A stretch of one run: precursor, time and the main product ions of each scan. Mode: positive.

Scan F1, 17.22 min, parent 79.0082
| m/z | rel. int. |
|---|---|
| 61.0109 | 34 |
| 62.0187 | 9 |
| 63.9979 | 100 |

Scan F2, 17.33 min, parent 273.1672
| m/z | rel. int. |
|---|---|
| 81.0700 | 1 |
| 90.9768 | 1 |
| 93.0700 | 1 |
| 95.0856 | 1 |
| 107.0854 | 1 |
| 109.1015 | 1 |
| 133.1016 | 1 |
| 147.1172 | 1 |
| 161.0955 | 1 |
| 171.1164 | 1 |
| 175.9668 | 1 |
| 185.0964 | 1 |
| 185.1326 | 1 |
| 193.9021 | 1 |
| 199.1482 | 1 |
| 211.8233 | 1 |
| 214.2193 | 1 |
| 227.1430 | 1 |
| 227.1794 | 1 |
| 229.0650 | 2 |
| 241.1223 | 1 |
| 245.0595 | 1 |
| 255.1381 | 1 |
| 255.1744 | 2 |
| 273.1676 | 100 |

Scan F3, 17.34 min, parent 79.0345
| m/z | rel. int. |
|---|---|
| 61.0109 | 34 |
| 62.0187 | 8 |
| 63.9979 | 100 |

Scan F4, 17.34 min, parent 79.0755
| m/z | rel. int. |
|---|---|
| 61.0109 | 34 |
| 62.0187 | 9 |
| 63.9979 | 100 |

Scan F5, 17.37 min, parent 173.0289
| m/z | rel. int. |
|---|---|
| 111.0442 | 4 |
| 116.9663 | 5 |
| 130.9821 | 9 |
| 144.9977 | 10 |
| 155.0705 | 4 |
| 156.9978 | 5 |
| 159.0134 | 100 |
| 173.0292 | 22 |

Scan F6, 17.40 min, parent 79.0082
| m/z | rel. int. |
|---|---|
| 61.0109 | 35 |
| 62.0187 | 9 |
| 63.9979 | 100 |

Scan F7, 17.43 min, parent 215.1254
| m/z | rel. int. |
|---|---|
| 57.0701 | 2 |
| 72.0890 | 1 |
| 74.0966 | 2 |
| 116.0533 | 1 |
| 119.0858 | 1 |
| 124.1198 | 1 |
| 131.0860 | 1 |
| 143.0857 | 1 |
| 145.1015 | 1 |
| 155.0857 | 1 |
| 159.0807 | 2 |
| 159.1172 | 2 |
| 169.1015 | 1 |
| 171.1171 | 1 |
| 173.0965 | 1 |
| 173.1325 | 1 |
| 182.1095 | 1 |
| 187.1118 | 2 |
| 187.1486 | 1 |
| 197.1327 | 2 |
| 215.1258 | 100 |

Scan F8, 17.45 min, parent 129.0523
| m/z | rel. int. |
|---|---|
| 69.0414 | 74 |
| 69.0700 | 100 |
| 86.8650 | 77 |
| 112.0759 | 86 |

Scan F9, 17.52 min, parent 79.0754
| m/z | rel. int. |
|---|---|
| 61.0109 | 34 |
| 62.0187 | 8 |
| 63.9979 | 100 |

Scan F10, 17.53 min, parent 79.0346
| m/z | rel. int. |
|---|---|
| 61.0109 | 34 |
| 62.0187 | 8 |
| 63.9979 | 100 |

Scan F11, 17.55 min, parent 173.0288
| m/z | rel. int. |
|---|---|
| 116.9664 | 5 |
| 130.9821 | 10 |
| 144.9978 | 11 |
| 156.9978 | 6 |
| 159.0134 | 100 |
| 173.0292 | 25 |

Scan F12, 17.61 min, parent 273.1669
| m/z | rel. int. |
|---|---|
| 90.9768 | 3 |
| 95.0856 | 1 |
| 145.1013 | 1 |
| 157.1011 | 1 |
| 159.1164 | 1 |
| 169.1015 | 1 |
| 171.1164 | 1 |
| 173.1324 | 1 |
| 175.1130 | 1 |
| 178.9639 | 1 |
| 199.1481 | 1 |
| 213.0916 | 1 |
| 213.1268 | 1 |
| 213.1639 | 1 |
| 227.1433 | 1 |
| 227.1798 | 1 |
| 241.1214 | 1 |
| 255.1385 | 2 |
| 255.1746 | 3 |
| 259.1328 | 1 |
| 273.1672 | 100 |

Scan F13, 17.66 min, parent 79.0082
| m/z | rel. int. |
|---|---|
| 61.0108 | 35 |
| 62.0187 | 9 |
| 63.9979 | 100 |

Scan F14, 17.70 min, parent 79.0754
| m/z | rel. int. |
|---|---|
| 61.0109 | 34 |
| 62.0187 | 9 |
| 63.9979 | 100 |

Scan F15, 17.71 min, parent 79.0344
| m/z | rel. int. |
|---|---|
| 61.0109 | 34 |
| 62.0187 | 8 |
| 63.9979 | 100 |

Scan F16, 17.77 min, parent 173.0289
| m/z | rel. int. |
|---|---|
| 116.9663 | 5 |
| 130.9820 | 9 |
| 144.9977 | 10 |
| 155.0705 | 4 |
| 156.9977 | 5 |
| 159.0134 | 100 |
| 173.0291 | 24 |

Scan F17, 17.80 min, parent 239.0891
| m/z | rel. int. |
|---|---|
| 57.0703 | 2 |
| 66.0794 | 2 |
| 83.0855 | 3 |
| 112.1237 | 3 |
| 123.1173 | 3 |
| 133.1013 | 3 |
| 161.0600 | 3 |
| 167.0858 | 3 |
| 183.1176 | 4 |
| 197.1326 | 5 |
| 211.0119 | 2 |
| 221.0960 | 3 |
| 221.1183 | 5 |
| 221.1310 | 2 |
| 225.0430 | 6 |
| 239.0893 | 100 |

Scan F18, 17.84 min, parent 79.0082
| m/z | rel. int. |
|---|---|
| 61.0108 | 34 |
| 62.0187 | 9 |
| 63.9979 | 100 |

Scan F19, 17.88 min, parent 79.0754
| m/z | rel. int. |
|---|---|
| 61.0108 | 35 |
| 62.0186 | 9 |
| 63.9979 | 100 |

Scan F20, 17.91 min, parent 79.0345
| m/z | rel. int. |
|---|---|
| 61.0109 | 35 |
| 62.0187 | 8 |
| 63.9979 | 100 |

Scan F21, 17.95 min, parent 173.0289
| m/z | rel. int. |
|---|---|
| 116.9663 | 5 |
| 130.9821 | 9 |
| 144.9977 | 11 |
| 156.9978 | 5 |
| 159.0134 | 100 |
| 173.0292 | 25 |

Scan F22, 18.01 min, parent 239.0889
| m/z | rel. int. |
|---|---|
| 72.9633 | 2 |
| 89.0600 | 4 |
| 95.0854 | 3 |
| 109.1014 | 3 |
| 157.9904 | 2 |
| 169.1007 | 3 |
| 195.1170 | 3 |
| 208.8675 | 5 |
| 225.0430 | 8 |
| 239.0892 | 100 |

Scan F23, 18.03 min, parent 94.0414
| m/z | rel. int. |
|---|---|
| 53.0389 | 3 |
| 65.0388 | 2 |
| 66.0466 | 19 |
| 77.0387 | 1 |
| 94.0416 | 100 |

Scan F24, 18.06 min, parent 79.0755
| m/z | rel. int. |
|---|---|
| 61.0109 | 34 |
| 62.0187 | 8 |
| 63.9979 | 100 |

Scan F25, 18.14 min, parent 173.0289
| m/z | rel. int. |
|---|---|
| 116.9663 | 5 |
| 130.9820 | 9 |
| 144.9977 | 9 |
| 156.9978 | 6 |
| 159.0134 | 100 |
| 173.0292 | 24 |

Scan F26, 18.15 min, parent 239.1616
| m/z | rel. int. |
|---|---|
| 63.9874 | 5 |
| 69.0702 | 8 |
| 70.8848 | 5 |
| 87.0161 | 6 |
| 95.0858 | 6 |
| 97.9849 | 5 |
| 109.0649 | 5 |
| 168.9991 | 5 |
| 197.0962 | 14 |
| 197.1330 | 8 |
| 221.1331 | 6 |
| 225.0435 | 9 |
| 239.1624 | 100 |

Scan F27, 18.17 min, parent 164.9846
| m/z | rel. int. |
|---|---|
| 86.9928 | 5 |
| 90.9478 | 5 |
| 101.0085 | 15 |
| 104.9635 | 18 |
| 105.0035 | 9 |
| 118.9795 | 4 |
| 119.0191 | 100 |
| 122.9741 | 9 |
| 132.9585 | 5 |
| 133.0348 | 29 |
| 136.9898 | 4 |
| 137.0297 | 32 |
| 150.9690 | 5 |
| 151.0454 | 10 |

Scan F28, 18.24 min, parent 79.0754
| m/z | rel. int. |
|---|---|
| 61.0109 | 35 |
| 62.0187 | 9 |
| 63.9979 | 100 |

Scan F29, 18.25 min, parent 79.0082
| m/z | rel. int. |
|---|---|
| 61.0109 | 35 |
| 62.0187 | 8 |
| 63.9979 | 100 |

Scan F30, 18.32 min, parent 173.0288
| m/z | rel. int. |
|---|---|
| 116.9664 | 5 |
| 130.9820 | 9 |
| 144.9977 | 10 |
| 156.9977 | 6 |
| 159.0134 | 100 |
| 173.0291 | 27 |

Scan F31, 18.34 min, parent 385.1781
| m/z | rel. int. |
|---|---|
| 62.9819 | 2 |
| 90.9768 | 2 |
| 142.9388 | 2 |
| 321.2042 | 5 |
| 353.1140 | 2 |
| 353.2301 | 3 |
| 367.1879 | 2 |
| 367.2275 | 3 |
| 378.9219 | 2 |
| 385.1784 | 100 |

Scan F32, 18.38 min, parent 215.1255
| m/z | rel. int. |
|---|---|
| 61.0252 | 1 |
| 62.0653 | 1 |
| 74.0965 | 2 |
| 109.9695 | 1 |
| 133.0771 | 1 |
| 145.0646 | 1 |
| 159.0812 | 1 |
| 159.1171 | 1 |
| 169.1012 | 1 |
| 171.1183 | 1 |
| 173.1331 | 2 |
| 180.2011 | 1 |
| 180.9127 | 1 |
| 182.9511 | 1 |
| 187.1121 | 1 |
| 187.1484 | 1 |
| 197.0971 | 1 |
| 197.1332 | 1 |
| 215.1258 | 100 |

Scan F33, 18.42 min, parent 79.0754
| m/z | rel. int. |
|---|---|
| 61.0109 | 34 |
| 62.0187 | 8 |
| 63.9979 | 100 |

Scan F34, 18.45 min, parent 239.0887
| m/z | rel. int. |
|---|---|
| 51.9024 | 3 |
| 63.8907 | 3 |
| 82.0392 | 4 |
| 97.1013 | 4 |
| 183.1167 | 4 |
| 197.1328 | 7 |
| 198.8598 | 4 |
| 225.0431 | 6 |
| 239.0893 | 100 |

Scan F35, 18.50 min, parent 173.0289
| m/z | rel. int. |
|---|---|
| 116.9664 | 5 |
| 130.9821 | 10 |
| 144.9977 | 11 |
| 156.9977 | 5 |
| 159.0134 | 100 |
| 173.0291 | 25 |

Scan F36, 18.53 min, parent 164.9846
| m/z | rel. int. |
|---|---|
| 86.9928 | 5 |
| 101.0085 | 11 |
| 104.9635 | 14 |
| 105.0035 | 12 |
| 118.9793 | 4 |
| 119.0191 | 100 |
| 122.9742 | 7 |
| 123.0139 | 4 |
| 133.0348 | 31 |
| 137.0298 | 28 |
| 150.9691 | 4 |
| 151.0453 | 12 |

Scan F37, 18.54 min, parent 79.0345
| m/z | rel. int. |
|---|---|
| 61.0109 | 34 |
| 62.0187 | 9 |
| 63.9979 | 100 |

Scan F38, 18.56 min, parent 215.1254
| m/z | rel. int. |
|---|---|
| 65.0830 | 1 |
| 74.0965 | 2 |
| 76.8861 | 1 |
| 145.1017 | 1 |
| 148.1692 | 1 |
| 159.0809 | 1 |
| 159.1170 | 1 |
| 173.0965 | 1 |
| 173.1330 | 1 |
| 180.0812 | 1 |
| 187.1117 | 1 |
| 187.1483 | 1 |
| 192.7776 | 1 |
| 197.1329 | 1 |
| 212.0140 | 1 |
| 215.1257 | 100 |

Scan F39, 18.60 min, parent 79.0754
| m/z | rel. int. |
|---|---|
| 61.0109 | 34 |
| 62.0187 | 8 |
| 63.9979 | 100 |

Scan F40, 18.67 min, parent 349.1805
| m/z | rel. int. |
|---|---|
| 143.0867 | 3 |
| 175.8753 | 3 |
| 246.9152 | 3 |
| 325.2627 | 3 |
| 331.1302 | 5 |
| 349.1819 | 100 |

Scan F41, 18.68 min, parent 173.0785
| m/z | rel. int. |
|---|---|
| 116.9663 | 6 |
| 130.9820 | 9 |
| 144.9977 | 11 |
| 156.9978 | 6 |
| 159.0133 | 100 |
| 173.0788 | 86 |

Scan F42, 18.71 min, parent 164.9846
| m/z | rel. int. |
|---|---|
| 86.9929 | 7 |
| 101.0085 | 13 |
| 104.9636 | 13 |
| 105.0035 | 11 |
| 119.0191 | 100 |
| 122.9742 | 6 |
| 123.0444 | 4 |
| 133.0347 | 33 |
| 137.0296 | 28 |
| 150.9691 | 5 |
| 151.0453 | 11 |

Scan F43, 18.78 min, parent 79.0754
| m/z | rel. int. |
|---|---|
| 61.0109 | 35 |
| 62.0187 | 8 |
| 63.9979 | 100 |

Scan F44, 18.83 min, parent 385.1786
| m/z | rel. int. |
|---|---|
| 50.0695 | 1 |
| 62.9817 | 1 |
| 63.0146 | 1 |
| 90.9764 | 1 |
| 95.0857 | 1 |
| 119.0855 | 1 |
| 133.1013 | 2 |
| 153.8124 | 1 |
| 207.0102 | 1 |
| 260.2933 | 1 |
| 285.8277 | 1 |
| 328.9992 | 2 |
| 367.1881 | 3 |
| 367.2253 | 2 |
| 385.1784 | 100 |

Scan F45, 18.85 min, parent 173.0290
| m/z | rel. int. |
|---|---|
| 116.9664 | 5 |
| 130.9820 | 10 |
| 144.9978 | 10 |
| 156.9978 | 6 |
| 159.0134 | 100 |
| 173.0292 | 26 |

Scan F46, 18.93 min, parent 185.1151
| m/z | rel. int. |
|---|---|
| 58.9780 | 3 |
| 105.0813 | 4 |
| 139.0425 | 10 |
| 143.0859 | 7 |
| 157.1015 | 6 |
| 185.1153 | 100 |

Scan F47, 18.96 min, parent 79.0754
| m/z | rel. int. |
|---|---|
| 61.0109 | 34 |
| 62.0187 | 8 |
| 63.9979 | 100 |

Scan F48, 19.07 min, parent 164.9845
| m/z | rel. int. |
|---|---|
| 86.9929 | 6 |
| 101.0085 | 15 |
| 104.9636 | 11 |
| 105.0035 | 12 |
| 119.0192 | 100 |
| 122.9740 | 5 |
| 133.0348 | 35 |
| 137.0297 | 29 |
| 150.9694 | 4 |
| 151.0452 | 9 |

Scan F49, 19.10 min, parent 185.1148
| m/z | rel. int. |
|---|---|
| 50.9321 | 3 |
| 50.9527 | 3 |
| 139.0425 | 7 |
| 143.0861 | 6 |
| 157.1014 | 5 |
| 185.1154 | 100 |

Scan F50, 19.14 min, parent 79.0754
| m/z | rel. int. |
|---|---|
| 61.0109 | 35 |
| 62.0187 | 8 |
| 63.9979 | 100 |

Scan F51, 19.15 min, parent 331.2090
| m/z | rel. int. |
|---|---|
| 53.8944 | 1 |
| 62.9818 | 3 |
| 74.8907 | 1 |
| 95.0856 | 2 |
| 105.9659 | 1 |
| 107.0858 | 1 |
| 147.1166 | 1 |
| 164.9371 | 1 |
| 253.0432 | 1 |
| 285.1847 | 2 |
| 299.2011 | 1 |
| 313.1768 | 2 |
| 331.2083 | 100 |

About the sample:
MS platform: Q Exactive HF
Preparation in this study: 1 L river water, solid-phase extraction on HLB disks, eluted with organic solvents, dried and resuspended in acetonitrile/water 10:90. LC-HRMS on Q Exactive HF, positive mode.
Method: LC-HRMS Q Exactive HF, positive mode
Extract: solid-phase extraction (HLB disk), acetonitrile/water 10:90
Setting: river, Luxembourg monitoring
Material: river surface water
Dataset: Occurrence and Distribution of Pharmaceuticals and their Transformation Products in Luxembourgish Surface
